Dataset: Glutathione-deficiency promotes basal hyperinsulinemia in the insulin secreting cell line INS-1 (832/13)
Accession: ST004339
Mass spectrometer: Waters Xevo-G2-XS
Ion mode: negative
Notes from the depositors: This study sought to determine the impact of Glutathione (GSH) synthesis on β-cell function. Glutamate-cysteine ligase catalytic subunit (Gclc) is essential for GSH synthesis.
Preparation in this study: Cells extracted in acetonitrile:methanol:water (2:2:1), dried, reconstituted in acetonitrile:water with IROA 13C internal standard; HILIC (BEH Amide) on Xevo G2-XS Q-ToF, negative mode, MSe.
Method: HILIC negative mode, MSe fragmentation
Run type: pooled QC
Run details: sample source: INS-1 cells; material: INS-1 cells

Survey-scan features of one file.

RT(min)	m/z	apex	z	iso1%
4.96	671.264	1.0e4	-	-
4.96	94.980	3.7e3	-	-
4.98	579.176	6.0e4	-	-
4.98	402.101	3.2e4	-	-
4.98	116.071	7.8e3	-	-
4.98	255.232	5.7e3	-	-
5.00	560.976	5.1e4	-	-
5.00	1076.962	3.8e4	-	-
5.00	1158.971	3.8e4	-	-
5.00	628.966	2.5e4	-	-
5.00	994.960	2.4e4	-	-
5.00	999.083	1.9e4	-	-
5.00	263.013	1.6e4	-	-
5.00	413.000	1.3e4	-	-
5.00	1062.949	1.3e4	-	-
5.00	778.965	1.3e4	-	-
5.00	912.959	1.2e4	-	-
5.00	396.972	1.1e4	-	-
5.00	478.974	1.1e4	-	-
5.00	546.965	8.6e3	-	-
5.00	246.981	8.4e3	-	-
5.00	331.000	7.6e3	-	-
5.01	956.981	6.7e4	1	21
5.01	373.205	6.0e4	-	-
5.01	874.978	5.9e4	1	18
5.01	401.095	5.9e4	-	-
5.01	792.972	5.3e4	-	-
5.01	710.968	4.3e4	1	15
5.01	59.014	3.1e4	-	-
5.01	1057.126	2.4e4	1	32
5.01	926.973	2.0e4	-	-
5.01	1139.131	1.8e4	-	-
5.01	860.969	1.7e4	-	-
5.01	1163.100	1.3e4	-	-
5.01	696.958	7.8e3	-	-
5.01	444.983	7.6e3	-	-
5.01	510.025	7.0e3	-	-
5.01	277.994	6.9e3	-	-
5.01	362.980	6.6e3	-	-
5.01	1174.979	6.0e3	-	-
5.01	447.036	5.9e3	-	-
5.01	411.991	3.8e3	-	-
5.03	112.985	3.0e4	-	-
5.04	1038.986	6.8e4	1	22
5.04	455.228	6.3e4	-	-
5.04	1120.988	5.4e4	1	25
5.04	754.992	5.0e4	1	14
5.04	836.999	3.9e4	1	21
5.04	919.002	3.8e4	1	25
5.04	616.020	3.5e4	-	-
5.04	905.010	3.5e4	-	-
5.04	698.021	3.3e4	-	-
5.04	370.011	3.2e4	-	-
5.04	1001.004	3.2e4	1	31
5.04	452.012	3.0e4	-	-
5.04	823.008	2.6e4	1	18
5.04	1083.009	2.4e4	-	-
5.04	288.007	2.4e4	-	-
5.04	194.987	2.1e4	-	-
5.04	1165.012	2.0e4	-	-
5.04	537.435	1.7e4	-	-
5.04	1024.973	1.6e4	-	-
5.04	1168.993	1.5e4	1	33
5.04	1106.974	1.4e4	-	-
5.04	1086.985	1.2e4	1	39
5.04	1188.976	1.2e4	-	-
5.04	206.004	1.1e4	-	-
5.04	1004.988	9.9e3	1	32
5.04	526.984	8.2e3	-	-
5.04	922.988	7.5e3	-	-
5.04	840.980	5.8e3	-	-
5.04	1154.991	5.6e3	-	-
5.04	1176.006	4.6e3	-	-
5.04	1056.008	4.4e3	-	-
5.04	594.968	3.8e3	-	-
5.04	579.002	3.7e3	-	-
5.06	590.994	6.6e4	-	-
5.06	457.017	3.6e4	-	-
5.06	1019.001	2.5e4	-	-
5.06	658.995	1.8e4	-	-
5.06	540.024	8.4e3	-	-
5.06	1160.997	6.9e3	-	-
5.06	813.019	6.5e3	-	-
5.06	977.998	6.2e3	-	-
5.06	1060.001	5.3e3	-	-
5.06	347.011	5.2e3	-	-
5.06	610.987	3.6e3	-	-
5.06	856.994	3.3e3	-	-
5.08	936.997	2.3e4	-	-
5.08	534.017	1.8e4	-	-
5.08	608.986	1.2e4	-	-
5.08	1102.002	9.4e3	-	-
5.08	906.002	5.4e3	-	-
5.08	1108.996	4.9e3	-	-
5.08	977.026	4.4e3	-	-
5.08	939.002	4.3e3	-	-
5.08	1026.517	4.0e3	-	-
5.08	1183.505	3.3e3	-	-
5.09	1101.006	3.0e4	1	30
5.09	689.014	1.7e4	-	-
5.09	390.034	1.5e4	-	-
5.09	293.012	1.4e4	-	-
5.09	690.990	1.3e4	-	-
5.09	675.019	1.0e4	-	-
5.09	1184.010	9.5e3	-	-
5.09	1084.004	7.9e3	-	-
5.09	429.013	4.8e3	-	-
5.11	783.309	4.9e4	-	-
5.11	619.473	2.4e4	-	-
5.11	704.030	1.5e4	-	-
5.11	701.155	1.4e4	-	-
5.11	1032.046	8.9e3	-	-
5.11	719.046	8.5e3	-	-
5.11	855.998	5.0e3	-	-
5.11	1153.040	4.2e3	-	-
5.11	376.015	2.8e3	-	-
5.13	1086.996	1.1e4	-	-
5.13	511.015	9.3e3	-	-
5.13	702.294	4.7e3	-	-
5.13	458.020	4.4e3	-	-
5.14	1069.018	4.3e4	1	21
5.14	701.502	2.0e4	-	-
5.14	1108.030	9.1e3	-	-
5.14	716.314	8.0e3	-	-
5.14	988.016	7.8e3	-	-
5.14	714.938	7.1e3	-	-
5.14	757.021	6.7e3	-	-
5.14	637.045	6.1e3	-	-
5.14	1003.028	4.7e3	-	-
5.16	797.176	4.5e4	-	-
5.18	865.331	2.4e4	-	-
5.18	622.028	1.3e4	-	-
5.18	619.141	1.0e4	-	-
5.18	525.005	8.0e3	-	-
5.18	233.088	6.9e3	-	-
5.18	1019.999	6.8e3	-	-
5.18	1029.367	6.8e3	-	-
5.18	921.022	6.4e3	-	-
5.18	839.025	5.9e3	-	-
5.18	1085.028	5.2e3	-	-
5.18	1103.007	5.1e3	-	-
5.18	1149.515	4.8e3	-	-
5.18	1193.540	3.7e3	-	-
5.20	470.436	4.3e4	-	-
5.20	947.346	1.5e4	-	-
5.20	593.020	1.1e4	-	-
5.20	147.065	1.1e4	-	-
5.20	879.728	9.7e3	-	-
5.20	989.015	3.3e3	-	-
5.21	879.588	6.7e4	-	-
5.21	1125.397	6.0e4	-	-
5.21	552.699	5.7e4	-	-
5.21	961.618	3.7e4	-	-
5.21	797.691	3.7e4	-	-
5.21	1043.642	1.3e4	-	-
5.21	1166.038	9.4e3	1	58
5.21	61.468	5.4e3	-	-
5.21	1108.515	4.0e3	-	-
5.23	1183.008	2.7e4	-	-
5.23	1040.976	1.4e4	1	28
5.23	1169.990	4.4e3	-	-
5.23	692.990	4.1e3	-	-
5.23	1067.516	4.0e3	-	-
5.25	854.996	1.7e4	1	23
5.25	1122.987	1.6e4	1	34
5.25	772.992	1.5e4	-	-
5.25	808.987	9.2e3	-	-
5.25	1119.995	8.6e3	-	-
5.25	1121.983	7.8e3	-	-
5.25	1190.989	5.9e3	-	-
5.25	938.001	5.8e3	-	-
5.25	673.994	4.6e3	-	-
5.25	985.515	3.7e3	-	-
5.26	1172.978	7.4e4	1	27
5.26	591.023	5.7e4	1	14
5.26	942.988	1.5e4	-	-
5.26	996.992	1.4e4	-	-
5.26	873.982	1.4e4	-	-
5.26	957.987	1.2e4	-	-
5.26	1037.991	1.1e4	-	-
5.26	1153.988	8.5e3	-	-
5.26	676.975	5.0e3	-	-
5.26	485.003	3.7e3	-	-
5.26	526.088	3.0e3	-	-
5.28	492.991	7.4e4	1	10
5.28	1008.971	6.5e4	-	-
5.28	560.976	5.5e4	1	14
5.28	1076.960	4.6e4	-	-
5.28	1158.962	4.2e4	1	27
5.28	792.971	4.1e4	1	18
5.28	926.969	4.0e4	1	23
5.28	994.956	3.5e4	1	21
5.28	710.970	3.5e4	1	15
5.28	328.983	2.6e4	-	-
5.28	323.016	2.4e4	-	-
5.28	912.952	2.1e4	1	24
5.28	860.989	2.0e4	-	-
5.28	844.961	1.8e4	-	-
5.28	405.017	1.8e4	-	-
5.28	942.977	1.8e4	-	-
5.28	832.984	1.7e4	-	-
5.28	1062.949	1.6e4	1	25
5.28	791.981	1.5e4	-	-
5.28	778.988	1.5e4	-	-
5.28	825.975	1.5e4	-	-
5.28	743.971	1.4e4	-	-
5.28	1010.977	1.0e4	-	-
5.28	885.967	1.0e4	-	-
5.28	762.963	9.8e3	1	51
5.28	875.981	9.5e3	1	61
5.28	709.979	9.4e3	-	-
5.28	818.970	9.3e3	-	-
5.28	859.972	8.7e3	-	-
5.28	614.985	8.6e3	-	-
5.28	846.977	8.3e3	-	-
5.28	1196.940	7.1e3	-	-
5.28	1035.956	5.9e3	-	-
5.28	365.032	3.1e3	-	-
5.30	495.002	2.4e4	-	-
5.30	628.965	2.2e4	-	-
5.30	413.001	1.9e4	-	-
5.30	478.973	1.5e4	-	-
5.30	396.972	1.5e4	-	-
5.30	330.999	1.3e4	-	-
5.30	980.940	1.2e4	-	-
5.30	211.077	1.2e4	-	-
5.30	546.964	9.6e3	-	-
5.30	830.949	9.5e3	-	-
5.30	736.963	8.4e3	-	-
5.30	871.950	7.9e3	-	-
5.30	898.937	7.3e3	-	-
5.30	803.964	6.6e3	-	-
5.30	764.974	5.9e3	-	-
5.30	661.967	5.6e3	-	-
5.30	938.949	4.8e3	-	-
5.30	682.971	4.4e3	-	-
5.30	729.959	4.3e3	-	-
5.30	480.986	3.6e3	-	-
5.32	319.094	5.5e4	-	-
5.32	436.024	5.1e4	-	-
5.32	354.021	4.1e4	-	-
5.32	246.981	2.0e4	-	-
5.32	360.125	1.5e4	-	-
5.32	401.096	8.3e3	-	-
5.32	270.097	5.8e3	-	-
5.32	314.969	5.4e3	-	-
5.32	450.979	4.4e3	-	-
5.32	773.990	3.8e3	-	-
5.32	398.988	3.0e3	-	-
5.32	802.950	3.0e3	-	-
5.33	108.010	3.7e4	-	-
5.33	181.008	5.1e3	-	-
5.33	368.975	5.1e3	-	-
5.33	99.004	4.3e3	-	-
5.35	233.084	1.0e4	-	-
5.35	221.028	5.8e3	-	-
5.35	176.982	2.8e3	-	-
5.37	342.118	2.5e4	-	-
5.37	424.120	1.9e4	-	-
5.37	416.051	1.2e4	-	-
5.37	298.129	8.7e3	-	-
5.37	402.036	5.3e3	-	-
5.37	484.037	4.1e3	-	-
5.37	604.020	3.5e3	-	-
5.38	134.046	6.7e4	-	-
5.38	170.043	4.1e4	1	7
5.38	294.065	4.0e4	-	-
5.38	88.039	2.2e4	-	-
5.38	376.068	8.6e3	-	-
5.38	268.092	6.9e3	-	-
5.38	157.061	5.7e3	-	-
5.38	91.049	5.1e3	-	-
5.38	248.076	2.7e3	-	-
5.38	420.117	2.6e3	-	-
5.40	383.147	2.6e4	-	-
5.40	469.165	7.7e3	1	26
5.40	465.154	6.9e3	-	-
5.40	362.052	3.1e3	-	-
5.40	386.083	2.7e3	-	-
5.40	256.958	2.5e3	-	-
5.42	172.956	4.1e4	-	-
5.42	154.946	2.5e4	-	-
5.42	322.068	2.1e4	-	-
5.42	150.041	2.0e4	1	8
5.42	196.992	1.7e4	-	-
5.42	347.074	1.5e4	-	-
5.42	165.040	9.3e3	-	-
5.42	180.066	7.5e3	-	-
5.42	287.122	6.6e3	-	-
5.42	135.028	6.3e3	-	-
5.42	458.070	5.5e3	-	-
5.42	400.111	5.3e3	-	-
5.42	217.004	4.9e3	-	-
5.42	434.081	4.7e3	-	-
5.42	123.030	4.5e3	-	-
5.42	190.036	4.4e3	-	-
5.42	173.956	4.3e3	-	-
5.42	119.015	4.1e3	-	-
5.42	283.263	4.0e3	-	-
5.42	218.064	3.4e3	-	-
5.42	174.955	3.3e3	-	-
5.42	540.073	3.1e3	-	-
5.42	385.101	3.1e3	-	-
5.42	259.070	2.8e3	-	-
5.42	158.080	2.7e3	-	-
5.42	210.056	2.7e3	-	-
5.42	207.063	2.6e3	-	-
5.42	401.103	2.6e3	-	-
5.44	390.142	1.1e4	-	-
5.44	116.070	9.7e3	-	-
5.44	204.970	4.2e3	-	-
5.44	188.091	3.9e3	-	-
5.44	677.318	3.8e3	-	-
5.44	502.209	3.5e3	-	-
5.44	501.203	3.5e3	-	-
5.44	497.169	3.4e3	-	-
5.44	185.074	3.4e3	-	-
5.44	135.970	2.5e3	-	-
5.44	496.155	2.4e3	-	-
5.45	201.024	1.0e4	-	-
5.45	179.053	5.7e3	-	-
5.47	519.292	5.3e3	1	35
5.49	364.060	9.8e3	-	-
5.49	446.064	6.1e3	-	-
5.49	304.037	4.2e3	-	-
5.49	379.133	4.1e3	-	-
5.49	271.100	3.8e3	-	-
5.49	515.680	3.7e3	-	-
5.51	203.027	4.0e4	-	-
5.51	186.038	2.1e4	-	-
5.51	74.023	1.8e4	-	-
5.51	341.092	1.7e4	-	-
5.51	454.184	1.5e4	-	-
5.51	481.184	1.1e4	-	-
5.51	423.096	1.1e4	-	-
5.51	140.031	8.8e3	-	-
5.51	419.162	5.3e3	-	-
5.51	514.671	5.2e3	2	60
5.51	366.166	5.0e3	-	-
5.51	176.008	4.0e3	-	-
5.51	197.094	3.6e3	-	-
5.51	295.129	3.5e3	-	-
5.51	298.103	3.3e3	-	-
5.51	525.219	2.9e3	-	-
5.52	222.034	5.5e3	-	-
5.52	501.663	5.3e3	-	-
5.52	145.061	5.2e3	-	-
5.52	188.095	4.2e3	-	-
5.52	437.200	3.3e3	-	-
5.52	298.228	2.7e3	-	-
5.53	146.967	5.8e4	-	-
5.53	130.087	5.2e4	-	-
5.55	212.223	2.1e4	-	-
5.55	152.994	1.2e4	-	-
5.55	78.957	6.7e3	-	-
5.55	306.214	2.4e3	-	-
5.57	430.157	4.4e4	1	18
5.57	218.009	2.2e4	-	-
5.57	595.107	2.1e4	-	-
5.57	371.036	1.7e4	-	-
5.57	374.093	1.5e4	-	-
5.57	562.163	1.4e4	1	30
5.57	546.140	8.4e3	-	-
5.57	549.197	8.1e3	-	-
5.57	198.025	8.0e3	-	-
5.57	79.956	7.1e3	-	-
5.57	226.039	6.9e3	-	-
5.57	156.011	5.4e3	-	-
5.57	344.023	3.2e3	-	-
5.57	337.068	3.2e3	-	-
5.57	313.078	2.8e3	-	-
5.59	345.078	6.9e4	-	-
5.59	281.106	5.8e4	1	13
5.59	251.097	3.2e4	-	-
5.59	347.074	2.0e4	-	-
5.59	383.032	3.6e3	-	-
5.60	360.137	2.6e4	-	-
5.60	359.141	6.1e3	-	-
5.60	361.135	5.2e3	-	-
5.60	178.841	3.5e3	-	-
5.62	280.029	2.0e4	-	-
5.62	413.090	5.6e3	-	-
5.62	135.970	2.9e3	-	-
5.64	177.040	3.5e4	1	10
5.64	195.303	2.6e4	-	-
5.64	336.091	1.8e4	-	-
5.64	327.095	1.5e4	-	-
5.64	129.018	4.7e3	-	-
5.64	173.093	4.0e3	-	-
5.64	159.027	2.8e3	-	-
5.65	162.029	3.1e4	1	11
5.65	165.040	2.6e4	-	-
5.65	238.094	2.2e4	-	-
5.65	154.946	2.2e4	-	-
5.65	156.026	1.9e4	-	-
5.65	215.065	1.7e4	-	-
5.65	171.038	1.6e4	-	-
5.65	232.925	1.6e4	-	-
5.65	239.087	1.1e4	-	-
5.65	518.102	9.7e3	-	-
